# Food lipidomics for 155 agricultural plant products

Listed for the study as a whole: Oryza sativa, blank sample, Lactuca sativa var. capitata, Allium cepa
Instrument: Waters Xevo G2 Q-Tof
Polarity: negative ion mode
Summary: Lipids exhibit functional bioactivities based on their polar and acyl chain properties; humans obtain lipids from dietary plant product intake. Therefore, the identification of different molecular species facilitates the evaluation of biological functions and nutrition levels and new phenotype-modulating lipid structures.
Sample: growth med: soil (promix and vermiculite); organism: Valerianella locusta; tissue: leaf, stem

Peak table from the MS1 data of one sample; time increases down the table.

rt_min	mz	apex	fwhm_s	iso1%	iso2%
6.93	915.738	1.8e2	3	-	-
6.94	1059.815	6.5e2	4	-	-
6.94	144.882	5.5e2	1	-	-
6.94	1444.928	4.9e2	2	-	-
6.94	868.609	2.5e2	2	-	-
6.94	696.467	4.9e2	2	-	-
6.94	101.930	3.3e2	3	-	-
6.94	221.845	3.2e2	6	-	-
6.94	1468.955	2.1e2	5	-	-
6.96	938.549	6.9e2	2	-	-
6.96	1442.921	5.1e2	3	-	-
6.96	148.053	5.0e2	2	-	-
6.96	1060.815	4.9e2	3	-	-
6.96	159.980	3.5e2	3	-	-
6.96	1420.941	3.3e2	3	-	-
6.96	870.610	3.0e2	2	-	-
6.96	952.516	2.6e2	3	-	-
6.96	1097.828	2.2e2	2	-	-
6.96	951.523	2.0e2	2	-	-
6.96	127.052	3.9e2	2	-	-
6.96	123.054	3.8e2	4	-	-
6.96	101.933	3.1e2	4	-	-
6.96	257.818	2.8e2	2	-	-
6.96	1444.948	7.1e2	8	-	-
6.96	670.465	2.8e2	4	-	-
6.96	134.038	2.5e2	5	-	-
6.97	672.474	5.8e2	2	-	-
6.97	124.055	1.9e2	6	-	-
6.97	221.840	4.4e2	2	-	-
6.97	199.801	3.8e2	1	-	-
6.97	106.042	2.1e2	1	-	-
6.97	871.638	2.0e2	2	-	-
6.97	1543.915	2.0e2	1	-	-
6.98	320.711	5.6e2	2	-	-
6.98	939.539	4.6e2	2	-	-
6.98	144.879	3.3e2	4	-	-
6.98	693.454	3.9e2	2	-	-
6.98	844.739	3.7e2	2	-	-
6.98	199.812	2.5e2	2	-	-
6.98	1448.996	3.4e2	2	-	-
6.98	255.824	3.2e2	1	-	-
6.99	1087.824	1.9e2	2	-	-
6.99	1441.900	3.2e2	2	-	-
7.00	150.065	4.2e2	1	-	-
7.00	136.049	2.9e2	3	-	-
7.01	998.802	5.7e2	2	-	-
7.01	522.535	2.6e2	3	-	-
7.01	840.582	2.5e2	2	-	-
7.01	137.008	3.6e2	2	-	-
7.01	142.884	2.8e2	2	-	-
7.02	199.803	3.7e2	4	-	-
7.02	951.521	3.5e2	2	-	-
7.02	101.937	3.1e2	3	-	-
7.02	137.036	2.0e2	2	-	-
7.03	769.447	1.9e2	2	-	-
7.03	748.622	1.8e2	2	-	-
7.03	696.477	5.1e2	2	-	-
7.04	937.546	7.2e2	3	-	-
7.04	672.467	5.2e2	3	38	-
7.04	257.820	2.5e2	3	-	-
7.04	793.614	7.9e2	3	-	-
7.04	1085.827	7.6e2	3	65	-
7.04	255.824	2.9e2	5	-	-
7.04	670.452	2.9e2	4	-	-
7.04	221.846	2.8e2	2	-	-
7.04	824.542	2.0e2	3	-	-
7.05	182.843	5.4e2	1	-	-
7.05	1085.845	3.5e2	2	-	-
7.05	1545.904	2.4e2	1	-	-
7.05	938.516	5.2e2	2	-	-
7.05	144.882	4.9e2	3	-	-
7.05	907.691	4.5e2	3	-	-
7.05	162.841	2.4e2	3	-	-
7.05	194.078	1.8e2	2	-	-
7.06	794.622	4.8e2	2	-	-
7.06	696.471	4.7e2	5	-	-
7.06	353.088	2.6e2	1	-	-
7.06	800.544	2.5e2	3	-	-
7.06	573.519	5.9e2	2	-	-
7.06	101.933	3.6e2	2	-	-
7.07	1444.927	3.4e2	3	-	-
7.07	840.579	3.0e2	3	-	-
7.07	322.715	4.2e2	3	-	-
7.08	905.698	4.2e2	2	58	-
7.08	1037.795	3.3e2	1	-	-
7.08	794.630	2.9e2	3	-	-
7.08	1449.961	4.8e2	2	-	-
7.08	485.285	4.4e2	1	-	-
7.08	1441.918	4.3e2	3	-	-
7.09	507.514	6.2e2	1	-	-
7.09	672.477	4.8e2	1	-	-
7.09	199.806	4.7e2	4	-	-
7.09	1469.932	3.7e2	2	-	-
7.09	697.483	4.0e2	3	-	-
7.09	324.717	2.9e2	1	-	-
7.09	694.453	1.9e2	4	-	-
7.09	1421.957	1.8e2	2	-	-
7.09	142.884	6.5e2	2	-	-
7.09	917.745	3.2e2	3	-	-
7.09	148.053	2.9e2	3	-	-
